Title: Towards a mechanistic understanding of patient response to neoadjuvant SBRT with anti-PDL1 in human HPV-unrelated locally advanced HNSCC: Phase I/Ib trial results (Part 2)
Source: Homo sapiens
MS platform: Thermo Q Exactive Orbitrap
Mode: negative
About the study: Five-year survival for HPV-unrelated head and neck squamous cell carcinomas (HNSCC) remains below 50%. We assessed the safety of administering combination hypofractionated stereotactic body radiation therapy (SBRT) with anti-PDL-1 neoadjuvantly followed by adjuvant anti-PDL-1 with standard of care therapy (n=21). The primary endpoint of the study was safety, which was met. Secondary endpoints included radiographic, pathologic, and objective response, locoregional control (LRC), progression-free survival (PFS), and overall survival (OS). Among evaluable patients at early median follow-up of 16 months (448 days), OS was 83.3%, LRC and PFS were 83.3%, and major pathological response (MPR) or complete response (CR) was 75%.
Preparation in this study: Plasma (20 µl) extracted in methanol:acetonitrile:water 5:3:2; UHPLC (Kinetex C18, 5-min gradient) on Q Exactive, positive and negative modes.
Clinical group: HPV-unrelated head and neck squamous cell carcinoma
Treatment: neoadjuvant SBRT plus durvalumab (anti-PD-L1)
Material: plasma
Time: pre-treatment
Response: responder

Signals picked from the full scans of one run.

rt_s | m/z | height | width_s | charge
42 | 285.095 | 6.1e5 | 2 | -
42 | 636.759 | 5.8e5 | 2 | -
42 | 838.843 | 5.6e5 | 2 | -
42 | 188.985 | 5.3e5 | 2 | -
42 | 212.002 | 5.3e5 | 2 | -
42 | 765.838 | 4.3e5 | 1 | -
42 | 230.012 | 3.5e5 | 2 | -
42 | 184.058 | 3.0e5 | 4 | -
42 | 608.764 | 2.3e5 | 2 | -
42 | 694.765 | 2.5e7 | 2 | 1
42 | 634.744 | 1.1e6 | 2 | 1
42 | 164.071 | 8.2e5 | 3 | -
42 | 650.775 | 3.7e5 | 3 | -
42 | 212.090 | 2.3e5 | 2 | -
42 | 594.748 | 2.1e5 | 2 | -
42 | 716.748 | 1.3e6 | 3 | -
42 | 762.753 | 1.1e6 | 3 | 1
42 | 776.769 | 6.9e5 | 3 | 1
42 | 121.028 | 3.8e5 | 6 | -
42 | 100.932 | 2.4e5 | 4 | -
43 | 702.732 | 1.7e6 | 3 | 1
43 | 784.735 | 1.2e6 | 3 | 1
43 | 748.737 | 1.1e6 | 3 | 1
43 | 798.751 | 7.7e5 | 4 | 1
43 | 116.971 | 3.6e5 | 4 | -
43 | 880.754 | 2.1e5 | 2 | -
43 | 141.016 | 1.9e7 | 5 | -
43 | 305.023 | 1.3e6 | 4 | 1
43 | 223.019 | 1.3e6 | 4 | -
43 | 770.719 | 1.1e6 | 3 | 1
43 | 852.723 | 4.8e5 | 3 | -
43 | 866.738 | 4.3e5 | 3 | 1
43 | 838.707 | 3.5e5 | 3 | 1
43 | 154.061 | 2.1e5 | 3 | -
44 | 291.007 | 2.6e6 | 4 | 1
44 | 209.004 | 1.7e6 | 4 | 1
44 | 387.026 | 6.7e5 | 3 | 1
44 | 145.097 | 2.7e5 | 6 | -
44 | 295.004 | 2.2e5 | 4 | -
44 | 605.004 | 2.1e5 | 3 | 1
44 | 276.992 | 2.3e6 | 4 | 1
44 | 358.995 | 1.9e6 | 4 | 1
44 | 344.979 | 1.6e6 | 4 | 1
44 | 373.010 | 1.6e6 | 3 | 1
44 | 194.988 | 1.4e6 | 4 | -
44 | 440.998 | 8.8e5 | 4 | 1
44 | 426.982 | 8.4e5 | 4 | 1
44 | 412.967 | 7.0e5 | 4 | 1
44 | 455.013 | 6.5e5 | 3 | 1
44 | 523.001 | 5.6e5 | 3 | 1
44 | 508.985 | 5.6e5 | 4 | 1
44 | 494.970 | 5.5e5 | 4 | 1
44 | 203.082 | 3.6e5 | 3 | -
44 | 590.989 | 3.3e5 | 3 | 1
44 | 576.973 | 3.1e5 | 3 | 1
44 | 562.957 | 2.7e5 | 3 | 1
44 | 537.016 | 2.7e5 | 3 | 1
44 | 469.029 | 2.5e5 | 3 | -
44 | 128.003 | 5.4e5 | 5 | -
46 | 112.984 | 1.3e7 | 6 | 1
46 | 262.976 | 1.8e6 | 4 | -
46 | 248.960 | 1.4e6 | 3 | 1
46 | 330.964 | 1.3e6 | 4 | 1
46 | 180.972 | 8.9e5 | 4 | 1
46 | 316.948 | 7.7e5 | 3 | 1
46 | 398.951 | 5.2e5 | 3 | 1
46 | 102.955 | 5.1e5 | 8 | -
46 | 480.954 | 4.5e5 | 3 | 1
46 | 466.938 | 3.4e5 | 3 | 1
46 | 384.935 | 2.9e5 | 3 | -
46 | 97.039 | 2.7e5 | 11 | -
46 | 548.941 | 2.4e5 | 2 | 1
47 | 203.092 | 3.8e6 | 2 | 1
47 | 271.080 | 3.3e5 | 2 | 1
47 | 288.953 | 3.1e5 | 3 | -
47 | 302.969 | 2.7e5 | 4 | 1
47 | 280.989 | 2.5e5 | 9 | -
47 | 220.965 | 2.5e5 | 4 | -
47 | 354.925 | 2.3e5 | 2 | -
48 | 286.937 | 3.6e5 | 3 | 1
48 | 218.949 | 8.4e5 | 4 | 1
48 | 152.977 | 5.0e5 | 4 | 1
48 | 99.005 | 4.7e5 | 5 | -
48 | 258.942 | 3.0e5 | 3 | -
48 | 232.965 | 2.1e5 | 4 | -
48 | 166.993 | 2.0e5 | 6 | -
49 | 84.989 | 7.4e5 | 6 | -
49 | 190.954 | 5.2e5 | 5 | -
50 | 162.959 | 3.4e5 | 4 | -
52 | 134.893 | 3.8e5 | 3 | -
52 | 100.998 | 2.5e5 | 5 | -
53 | 180.066 | 6.5e5 | 2 | 1
53 | 130.086 | 2.9e6 | 2 | 1
53 | 680.750 | 1.7e6 | 8 | 1
53 | 696.745 | 9.6e5 | 5 | 1
53 | 634.744 | 7.8e5 | 5 | 1
53 | 276.799 | 7.4e5 | 7 | -
53 | 670.721 | 2.8e5 | 5 | 1
53 | 694.766 | 2.6e5 | 7 | -
53 | 472.886 | 2.2e5 | 4 | 1
54 | 187.097 | 2.1e5 | 3 | 1
57 | 100.998 | 2.6e5 | 2 | -
57 | 710.739 | 2.3e5 | 8 | -
60 | 100.998 | 5.4e5 | 1 | -
61 | 312.948 | 2.1e6 | 9 | 1
62 | 398.849 | 4.1e6 | 9 | 1
62 | 126.903 | 1.5e8 | 10 | -
62 | 440.860 | 1.4e7 | 10 | 1
62 | 568.772 | 1.2e7 | 10 | 1
62 | 526.761 | 4.1e6 | 9 | 1
62 | 380.714 | 2.5e6 | 3 | -
62 | 458.871 | 1.6e6 | 10 | 1
62 | 586.783 | 1.0e6 | 9 | 1
62 | 612.762 | 4.9e5 | 11 | 1
62 | 486.865 | 4.2e5 | 3 | -
62 | 502.860 | 3.3e5 | 8 | 1
62 | 400.865 | 3.1e5 | 10 | 1
62 | 253.809 | 2.1e5 | 16 | -
62 | 740.675 | 2.1e5 | 3 | 1
62 | 91.029 | 2.1e5 | 3 | -
63 | 298.807 | 2.3e5 | 46 | -
63 | 742.720 | 2.0e5 | 4 | -
69 | 146.960 | 5.8e5 | 40 | -
69 | 68.013 | 4.6e5 | 45 | -
69 | 96.968 | 3.6e5 | 28 | -
69 | 98.023 | 3.4e5 | 44 | -
69 | 75.007 | 2.4e5 | 55 | -
69 | 91.029 | 2.0e5 | 7 | -
74 | 134.893 | 5.6e5 | 35 | -
74 | 129.054 | 5.4e5 | 17 | 1
74 | 92.024 | 2.6e5 | 46 | -
81 | 203.092 | 2.1e6 | 10 | 1
81 | 164.071 | 5.6e5 | 14 | -
83 | 113.034 | 3.2e5 | 42 | -
83 | 85.003 | 2.4e5 | 43 | -
102 | 115.050 | 3.7e5 | 39 | -
103 | 263.104 | 2.7e5 | 2 | -
104 | 203.082 | 9.1e6 | 2 | 1
104 | 331.140 | 5.3e6 | 2 | 1
104 | 165.065 | 4.3e5 | 2 | 2
104 | 271.070 | 3.7e5 | 2 | -
104 | 353.122 | 2.5e5 | 2 | -
104 | 217.108 | 2.1e5 | 2 | -
104 | 231.123 | 1.1e8 | 1 | 1
104 | 224.061 | 2.6e6 | 1 | 2
104 | 83.024 | 2.4e6 | 22 | 1
104 | 212.002 | 2.4e6 | 1 | -
104 | 179.056 | 2.2e6 | 1 | 1
104 | 299.111 | 1.9e6 | 1 | 1
104 | 121.028 | 9.9e5 | 2 | 1
104 | 463.255 | 9.8e5 | 1 | 1
104 | 238.077 | 9.2e5 | 1 | 2
104 | 83.049 | 8.6e5 | 1 | -
104 | 109.039 | 5.8e5 | 7 | 1
104 | 172.990 | 5.5e5 | 1 | 1
104 | 267.100 | 5.2e5 | 1 | -
104 | 485.237 | 4.8e5 | 1 | -
104 | 91.029 | 3.4e5 | 8 | -
104 | 82.028 | 3.1e5 | 18 | -
104 | 289.082 | 2.6e5 | 1 | -
104 | 257.139 | 2.4e5 | 2 | 1
104 | 225.059 | 2.3e5 | 1 | -
104 | 106.040 | 2.4e6 | 13 | -
104 | 116.927 | 1.8e6 | 26 | -
104 | 103.013 | 1.4e6 | 41 | 1
104 | 112.984 | 1.1e6 | 10 | -
104 | 312.823 | 1.0e6 | 47 | -
104 | 89.023 | 9.3e5 | 22 | 1
104 | 215.128 | 5.2e5 | 1 | 1
104 | 495.223 | 5.1e5 | 1 | 1
104 | 230.013 | 4.6e5 | 1 | -
104 | 142.065 | 3.9e5 | 1 | -
104 | 206.942 | 3.5e5 | 10 | -
104 | 256.155 | 3.3e5 | 2 | 1
104 | 188.951 | 3.3e5 | 1 | -
104 | 225.069 | 3.0e5 | 1 | -
104 | 173.117 | 2.7e5 | 2 | -
104 | 186.055 | 2.7e5 | 1 | -
104 | 87.007 | 2.6e5 | 22 | 1
104 | 541.265 | 2.6e5 | 1 | 1
104 | 127.000 | 2.6e5 | 10 | -
104 | 86.023 | 2.5e5 | 47 | -
104 | 190.948 | 2.4e5 | 1 | -
104 | 97.039 | 2.3e5 | 18 | -
104 | 124.050 | 2.3e5 | 12 | -
104 | 117.927 | 2.0e5 | 16 | -
104 | 153.018 | 2.0e5 | 1 | -
105 | 187.006 | 2.4e7 | 2 | 1
105 | 254.623 | 6.1e5 | 1 | 2
105 | 309.101 | 3.2e5 | 2 | 1
105 | 263.628 | 3.0e5 | 2 | -
105 | 150.055 | 2.9e5 | 2 | -
105 | 178.066 | 2.9e5 | 2 | -
105 | 107.048 | 2.1e5 | 2 | -
105 | 168.988 | 8.9e5 | 2 | -
105 | 212.979 | 3.9e5 | 2 | -
105 | 270.171 | 2.6e5 | 1 | -
105 | 185.074 | 2.3e5 | 2 | -
106 | 174.955 | 3.0e6 | 2 | 1
106 | 226.017 | 1.6e6 | 1 | 1
106 | 188.971 | 1.5e6 | 3 | 1
106 | 261.134 | 9.3e5 | 3 | 1
106 | 157.086 | 4.7e5 | 2 | 1
106 | 146.960 | 3.9e5 | 2 | -
106 | 158.977 | 2.1e5 | 43 | 1
106 | 199.006 | 2.3e6 | 1 | 1
106 | 202.987 | 8.1e5 | 4 | 1
106 | 255.630 | 7.2e5 | 1 | -
106 | 289.165 | 3.9e5 | 1 | -
106 | 217.002 | 3.5e5 | 4 | -
106 | 299.111 | 1.4e6 | 2 | -
106 | 361.082 | 7.2e5 | 2 | 1
106 | 201.022 | 2.8e5 | 1 | -
106 | 203.128 | 2.2e5 | 2 | -
106 | 217.017 | 2.1e5 | 2 | -
106 | 81.033 | 2.0e5 | 1 | -
107 | 171.102 | 6.0e5 | 8 | 1
107 | 547.207 | 2.7e5 | 3 | 1
107 | 375.097 | 2.3e5 | 2 | 1
107 | 231.123 | 2.8e8 | 2 | 1
107 | 463.255 | 6.4e6 | 2 | 1
107 | 83.049 | 2.6e6 | 2 | 1
107 | 471.208 | 1.8e6 | 2 | 1
107 | 485.236 | 1.7e6 | 2 | 1
107 | 267.100 | 1.5e6 | 2 | 1
107 | 81.033 | 6.1e5 | 1 | -
107 | 127.039 | 5.7e5 | 2 | -
107 | 733.333 | 4.4e5 | 2 | 1
107 | 289.082 | 4.0e5 | 2 | 1
107 | 413.200 | 2.4e5 | 2 | -
107 | 243.123 | 4.2e5 | 2 | -
107 | 221.081 | 3.2e5 | 2 | -
108 | 214.144 | 4.6e5 | 2 | -
108 | 159.102 | 2.9e5 | 6 | -
108 | 285.083 | 3.6e6 | 5 | -
108 | 493.244 | 1.1e6 | 2 | 1
108 | 275.054 | 7.0e5 | 5 | -
108 | 185.117 | 5.9e5 | 2 | 1
108 | 299.044 | 5.1e5 | 4 | -
108 | 241.074 | 3.0e5 | 5 | -
108 | 277.051 | 2.9e5 | 5 | -
108 | 367.158 | 1.8e6 | 2 | 1
109 | 179.081 | 1.1e6 | 3 | 2
109 | 397.205 | 3.1e5 | 2 | 1
109 | 359.171 | 1.7e7 | 3 | 1
109 | 241.086 | 1.6e7 | 2 | 1
109 | 239.077 | 4.1e6 | 6 | -
109 | 299.099 | 1.1e6 | 6 | -
109 | 369.174 | 5.0e5 | 2 | 1
109 | 381.153 | 4.4e5 | 3 | 1
109 | 134.893 | 3.6e5 | 9 | -
109 | 149.060 | 3.1e5 | 2 | 1
109 | 240.077 | 3.1e5 | 6 | -
109 | 167.085 | 3.0e5 | 2 | -
109 | 286.084 | 2.6e5 | 5 | -
109 | 481.171 | 2.5e5 | 1 | 1
109 | 309.074 | 2.3e5 | 2 | -
109 | 287.080 | 2.2e5 | 5 | -
110 | 245.139 | 6.7e5 | 2 | 1
110 | 115.075 | 2.3e5 | 8 | 1
110 | 228.160 | 8.3e5 | 2 | 1
110 | 448.307 | 7.5e5 | 2 | 1
110 | 188.071 | 2.3e5 | 2 | -
111 | 389.182 | 4.3e6 | 2 | 1
111 | 209.081 | 3.9e6 | 2 | 1
111 | 173.117 | 5.3e5 | 3 | 1
111 | 540.330 | 7.5e5 | 4 | 1
111 | 554.346 | 2.7e5 | 4 | 1
112 | 144.044 | 1.0e6 | 3 | 1
112 | 229.144 | 4.9e5 | 3 | 1
112 | 568.362 | 3.9e5 | 8 | 1
112 | 241.144 | 3.2e5 | 3 | 1
113 | 242.176 | 7.0e6 | 2 | 1
113 | 221.121 | 1.3e6 | 9 | 1
113 | 207.105 | 6.1e5 | 9 | 1
114 | 273.134 | 3.8e5 | 2 | 1
115 | 417.213 | 5.2e6 | 2 | 1
115 | 277.184 | 4.9e5 | 2 | 1
115 | 273.171 | 4.7e5 | 2 | 1
116 | 265.148 | 2.3e6 | 2 | 1
116 | 297.153 | 5.4e5 | 2 | 1
116 | 545.260 | 4.2e5 | 2 | 1
116 | 333.207 | 9.8e5 | 2 | 1
117 | 243.160 | 9.5e5 | 2 | 1
117 | 291.200 | 2.5e5 | 2 | 1
117 | 311.169 | 1.5e6 | 2 | 1
118 | 540.330 | 2.5e6 | 3 | 1
118 | 554.346 | 1.5e6 | 3 | 1
118 | 329.233 | 2.5e5 | 2 | 1
118 | 267.124 | 2.1e5 | 1 | -
118 | 325.184 | 8.1e5 | 2 | 1
119 | 445.244 | 6.3e5 | 2 | 1
119 | 573.291 | 3.1e5 | 2 | 1
119 | 165.091 | 2.1e5 | 3 | 1
120 | 339.200 | 3.4e5 | 3 | 1
121 | 566.346 | 3.2e5 | 3 | 1
121 | 293.176 | 2.6e5 | 2 | 1
128 | 157.122 | 4.6e5 | 2 | -
130 | 100.998 | 6.9e5 | 17 | -
131 | 124.014 | 1.4e6 | 20 | 1
132 | 103.016 | 3.7e5 | 6 | -
133 | 171.138 | 4.3e5 | 1 | -
133 | 98.011 | 3.1e5 | 14 | -
133 | 121.027 | 2.9e5 | 18 | -
133 | 106.003 | 2.3e5 | 18 | -
134 | 131.035 | 3.0e6 | 20 | 1
134 | 90.008 | 2.8e6 | 17 | 1
134 | 147.030 | 2.2e6 | 17 | 1
134 | 92.024 | 1.9e6 | 20 | -
134 | 120.019 | 1.8e6 | 17 | 1
134 | 93.008 | 1.5e6 | 17 | 1
134 | 108.019 | 1.5e6 | 18 | -
134 | 122.035 | 1.4e6 | 20 | 1
134 | 116.024 | 1.2e6 | 17 | -
134 | 141.019 | 1.2e6 | 18 | -
134 | 117.019 | 1.1e6 | 17 | 1
134 | 99.019 | 9.3e5 | 20 | 1
134 | 143.035 | 9.0e5 | 17 | -
134 | 134.035 | 8.8e5 | 21 | -
134 | 159.030 | 8.5e5 | 18 | -
134 | 145.014 | 8.2e5 | 18 | -
134 | 118.003 | 7.8e5 | 18 | 1
134 | 104.024 | 6.5e5 | 17 | 1
134 | 155.035 | 6.1e5 | 19 | -
134 | 66.008 | 6.0e5 | 18 | -
134 | 132.019 | 6.0e5 | 17 | -
134 | 174.041 | 5.8e5 | 18 | 1
134 | 161.046 | 5.6e5 | 18 | 1
134 | 144.019 | 5.1e5 | 18 | 1
134 | 69.008 | 4.9e5 | 18 | -
134 | 158.046 | 4.8e5 | 19 | -
134 | 102.008 | 4.7e5 | 13 | 1
134 | 80.000 | 4.7e5 | 17 | -
134 | 97.003 | 4.3e5 | 20 | -
134 | 89.013 | 4.3e5 | 17 | -
134 | 94.003 | 4.2e5 | 17 | -
134 | 123.030 | 4.1e5 | 20 | -
134 | 186.041 | 4.1e5 | 17 | 1
134 | 107.011 | 4.0e5 | 14 | -
134 | 173.046 | 4.0e5 | 18 | 1
134 | 135.030 | 4.0e5 | 19 | -
134 | 107.024 | 4.0e5 | 17 | -
134 | 95.024 | 3.8e5 | 17 | -
134 | 163.025 | 3.7e5 | 17 | -
134 | 149.046 | 3.7e5 | 18 | -
134 | 130.027 | 3.6e5 | 17 | -
134 | 65.997 | 3.6e5 | 17 | -
134 | 171.030 | 3.1e5 | 17 | -
134 | 188.057 | 2.8e5 | 18 | -
134 | 136.014 | 2.7e5 | 20 | -
134 | 198.041 | 2.7e5 | 17 | 1
134 | 119.035 | 2.6e5 | 17 | -
134 | 197.057 | 2.5e5 | 17 | -
134 | 148.050 | 2.5e5 | 20 | -
134 | 138.030 | 2.5e5 | 20 | -
134 | 183.041 | 2.3e5 | 16 | -
134 | 158.035 | 2.3e5 | 18 | -
134 | 184.026 | 2.3e5 | 17 | -
134 | 121.014 | 2.2e5 | 19 | -
134 | 166.015 | 2.1e5 | 17 | -
134 | 157.014 | 2.1e5 | 19 | -
134 | 123.019 | 2.1e5 | 19 | -
134 | 200.057 | 2.1e5 | 18 | -
134 | 68.013 | 2.1e5 | 21 | -
134 | 195.042 | 2.0e5 | 18 | -
134 | 175.025 | 2.0e5 | 17 | -
134 | 142.015 | 5.1e5 | 18 | 1
134 | 182.046 | 4.6e5 | 17 | 1
134 | 168.030 | 4.1e5 | 17 | 1
134 | 146.035 | 3.8e5 | 19 | -
134 | 184.062 | 3.7e5 | 22 | -
134 | 172.025 | 3.7e5 | 17 | -
134 | 144.030 | 2.5e5 | 17 | -
134 | 128.012 | 2.4e5 | 18 | -
134 | 167.035 | 2.1e5 | 17 | -
134 | 213.052 | 2.1e5 | 17 | -
135 | 65.013 | 1.0e6 | 18 | -
135 | 170.046 | 8.6e5 | 17 | -
135 | 133.014 | 6.4e5 | 17 | 1
135 | 156.030 | 6.2e5 | 17 | 1
135 | 144.043 | 3.7e5 | 17 | -
135 | 98.023 | 2.1e5 | 14 | -
135 | 160.025 | 2.0e5 | 18 | -
136 | 109.003 | 2.1e5 | 20 | -
139 | 146.046 | 3.1e5 | 20 | -
144 | 199.170 | 5.0e5 | 2 | -
145 | 389.309 | 1.2e6 | 26 | -
147 | 103.016 | 2.6e5 | 10 | -
152 | 277.217 | 3.1e5 | 2 | 1
154 | 375.293 | 1.0e6 | 26 | -
154 | 390.312 | 2.9e5 | 26 | 1
160 | 227.201 | 1.3e6 | 2 | 1
160 | 303.233 | 5.9e5 | 2 | 1
163 | 253.217 | 8.5e5 | 2 | 1
166 | 279.233 | 7.1e6 | 2 | 1
170 | 103.016 | 2.1e5 | 16 | -
172 | 241.217 | 3.5e5 | 2 | -
176 | 103.016 | 2.6e5 | 4 | -
180 | 103.016 | 3.0e5 | 5 | -
184 | 103.016 | 2.6e5 | 2 | -
